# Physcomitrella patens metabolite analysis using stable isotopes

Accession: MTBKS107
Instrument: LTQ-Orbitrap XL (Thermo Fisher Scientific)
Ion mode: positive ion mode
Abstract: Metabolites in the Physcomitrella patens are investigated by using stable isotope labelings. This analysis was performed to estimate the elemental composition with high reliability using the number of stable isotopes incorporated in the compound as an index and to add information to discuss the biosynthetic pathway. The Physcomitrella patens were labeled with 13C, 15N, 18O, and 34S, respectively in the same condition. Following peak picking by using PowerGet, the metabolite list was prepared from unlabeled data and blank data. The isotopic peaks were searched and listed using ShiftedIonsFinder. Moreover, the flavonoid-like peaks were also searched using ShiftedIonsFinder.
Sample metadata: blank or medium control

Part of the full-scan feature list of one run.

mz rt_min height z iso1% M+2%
371.228 19.02 9.2e3 - - -
227.128 19.06 1.8e4 - - -
437.345 19.06 1.1e4 - - -
112.018 19.06 9.1e3 - - -
174.112 19.06 5.9e3 - - -
1128.137 19.06 4.8e3 - - -
307.092 19.06 3.6e3 - - -
389.180 19.06 3.4e3 - - -
941.089 19.06 2.9e3 - - -
338.181 19.11 8.0e3 - - -
224.128 19.11 5.8e3 - - -
159.102 19.11 2.7e3 - - -
344.134 19.19 2.5e4 - - -
327.107 19.19 1.6e4 - - -
165.055 19.19 8.1e3 - - -
159.969 19.19 5.5e3 - - -
217.957 19.19 3.1e3 - - -
426.051 19.24 1.4e4 - - -
112.018 19.24 7.5e3 - - -
460.203 19.24 5.4e3 - - -
287.889 19.24 2.9e3 - - -
414.140 19.28 3.3e4 - - -
252.087 19.28 2.2e4 - - -
234.076 19.28 1.9e4 - - -
599.208 19.28 1.7e4 1 31 -
531.082 19.28 6.9e3 - - -
177.055 19.28 6.7e3 - - -
369.118 19.33 3.4e4 1 17 -
400.218 19.33 1.2e4 - - -
402.233 19.33 1.0e4 - - -
582.182 19.33 9.0e3 - - -
556.173 19.33 7.6e3 - - -
654.130 19.37 1.9e4 1 25 -
467.082 19.37 1.0e4 - - -
184.986 19.42 1.8e4 - - -
303.884 19.42 1.0e4 - - -
492.302 19.42 2.9e3 - - -
524.521 19.46 1.4e4 2 68 -
1088.053 19.46 1.0e4 1 63 -
975.071 19.46 9.3e3 1 30 -
1047.027 19.46 7.7e3 - - -
1053.014 19.46 5.1e3 - - -
217.998 19.46 4.4e3 - - -
968.100 19.46 3.6e3 - - -
1004.121 19.46 3.0e3 1 53 -
524.017 19.46 2.9e3 - - -
344.134 19.50 8.6e3 - - -
200.996 19.55 1.7e4 - - -
112.018 19.55 1.1e4 - - -
118.086 19.55 3.3e3 - - -
986.111 19.59 1.1e4 1 36 -
941.089 19.64 1.7e4 1 52 -
415.254 19.64 9.9e3 - - -
799.062 19.64 5.5e3 - - -
1111.111 19.64 5.5e3 - - -
959.100 19.64 4.5e3 - - -
197.658 19.64 3.4e3 - - -
389.217 19.68 1.1e4 - - -
1146.148 19.72 2.2e4 1 42 17
404.155 19.72 1.4e4 - - -
387.129 19.72 8.5e3 - - -
559.156 19.72 5.6e3 1 30 -
630.191 19.72 5.2e3 - - -
201.094 19.72 5.0e3 - - -
225.076 19.77 1.6e4 - - -
637.103 19.77 7.7e3 1 36 -
313.107 19.77 6.4e3 - - -
374.145 19.77 5.6e3 - - -
195.065 19.77 5.5e3 - - -
357.118 19.77 5.1e3 - - -
186.952 19.77 3.7e3 - - -
358.244 19.77 2.9e3 - - -
400.218 19.81 4.3e3 - - -
171.993 19.81 2.7e3 - - -
228.986 19.86 3.7e3 - - -
218.139 19.86 3.5e3 - - -
176.013 19.90 1.3e4 - - -
630.202 19.90 1.2e4 - - -
595.166 19.90 8.3e3 1 34 -
657.166 19.90 7.4e3 - - -
161.063 19.90 2.8e3 - - -
561.037 19.95 6.7e3 - - -
208.154 19.95 3.3e3 - - -
725.207 19.99 1.1e4 - - -
446.260 19.99 8.7e3 - - -
191.128 19.99 5.2e3 - - -
197.659 19.99 3.6e3 - - -
280.082 20.03 2.7e4 - - -
110.522 20.03 7.7e3 - - -
146.063 20.03 4.6e3 - - -
210.170 20.08 2.7e4 - - -
452.213 20.08 5.2e3 - - -
1152.137 20.08 3.2e3 - - -
303.884 20.12 8.7e3 - - -
699.088 20.12 7.8e3 - - -
225.987 20.12 7.5e3 - - -
451.123 20.12 4.8e3 - - -
158.959 20.12 3.7e3 - - -
200.033 20.12 3.6e3 - - -
578.652 20.12 2.9e3 - - -
299.076 20.16 2.6e4 - - -
238.201 20.16 2.2e4 1 15 -
437.108 20.16 1.6e4 1 21 -
558.254 20.16 6.9e3 - - -
587.139 20.16 5.7e3 - - -
215.125 20.16 5.5e3 - - -
188.107 20.16 4.4e3 - - -
175.078 20.16 3.8e3 - - -
117.091 20.16 3.3e3 - - -
988.126 20.21 1.7e4 1 55 17
459.280 20.21 1.1e4 - - -
149.117 20.21 5.3e3 - - -
867.213 20.21 5.1e3 1 58 -
334.222 20.21 3.1e3 - - -
159.084 20.25 1.5e4 - - -
801.078 20.25 1.2e4 1 49 -
291.086 20.25 9.2e3 - - -
112.018 20.29 1.7e4 - - -
222.076 20.29 6.7e3 - - -
228.986 20.29 5.6e3 - - -
1144.132 20.34 2.7e4 1 67 18
939.074 20.34 3.6e3 - - -
957.084 20.38 1.3e4 1 45 -
434.202 20.38 4.8e3 - - -
217.125 20.43 2.7e3 - - -
389.217 20.47 8.2e3 - - -
471.090 20.47 6.4e3 - - -
558.255 20.47 6.2e3 - - -
548.025 20.47 5.3e3 - - -
304.212 20.47 4.9e3 - - -
264.544 20.47 4.4e3 - - -
272.530 20.51 1.4e4 2 34 -
490.286 20.55 6.0e3 - - -
478.192 20.55 4.5e3 - - -
263.149 20.55 3.0e3 - - -
412.218 20.60 2.3e4 - - -
422.326 20.60 6.8e3 - - -
232.154 20.60 6.2e3 - - -
295.102 20.60 3.5e3 - - -
959.100 20.60 3.4e3 - - -
107.506 20.60 3.1e3 - - -
112.018 20.64 1.9e4 - - -
186.954 20.64 5.4e3 - - -
495.244 20.64 3.9e3 - - -
171.993 20.64 3.0e3 - - -
204.123 20.64 2.9e3 - - -
503.306 20.68 9.6e3 - - -
100.510 20.68 6.2e3 - - -
413.266 20.73 4.3e3 - - -
110.522 20.81 9.6e3 - - -
197.993 20.81 5.4e3 - - -
111.522 20.81 5.1e3 - - -
200.991 20.81 3.6e3 - - -
303.884 20.86 1.3e4 - - -
579.150 20.86 1.0e4 - - -
1184.127 20.86 6.2e3 1 70 -
113.017 20.86 3.3e3 - - -
130.008 20.90 2.3e4 - - -
997.079 20.90 7.1e3 1 38 -
143.040 20.90 4.9e3 - - -
197.661 20.90 3.9e3 - - -
145.035 20.90 3.4e3 - - -
290.196 20.94 8.7e3 - - -
293.044 20.94 5.3e3 - - -
544.054 20.94 4.8e3 - - -
336.108 20.94 4.3e3 - - -
506.129 20.98 1.2e4 - - -
801.080 20.98 6.6e3 - - -
988.128 20.98 6.1e3 - - -
152.477 20.98 2.9e3 - - -
412.218 21.03 8.3e3 - - -
491.118 21.03 5.6e3 - - -
129.127 21.07 2.4e4 - - -
111.117 21.07 2.3e4 - - -
534.312 21.07 6.4e3 - - -
130.522 21.07 2.9e3 - - -
364.197 21.12 8.1e3 - - -
787.229 21.12 6.7e3 - - -
781.052 21.16 1.2e4 1 40 -
135.117 21.16 1.0e4 - - -
547.332 21.16 8.0e3 - - -
315.180 21.16 5.8e3 - - -
179.064 21.16 5.7e3 - - -
350.217 21.16 5.1e3 - - -
201.112 21.16 4.0e3 - - -
158.958 21.16 3.1e3 - - -
112.120 21.20 2.8e4 - - -
153.127 21.20 9.8e3 - - -
287.082 21.20 9.8e3 - - -
110.522 21.20 7.0e3 - - -
333.191 21.20 6.8e3 - - -
276.181 21.20 6.7e3 - - -
482.260 21.24 1.4e4 - - -
991.066 21.24 4.5e3 - - -
465.233 21.24 4.1e3 - - -
1045.012 21.24 3.9e3 - - -
199.975 21.29 4.1e3 - - -
118.042 21.29 2.8e3 - - -
619.093 21.33 2.0e4 1 26 -
806.141 21.33 1.5e4 1 48 -
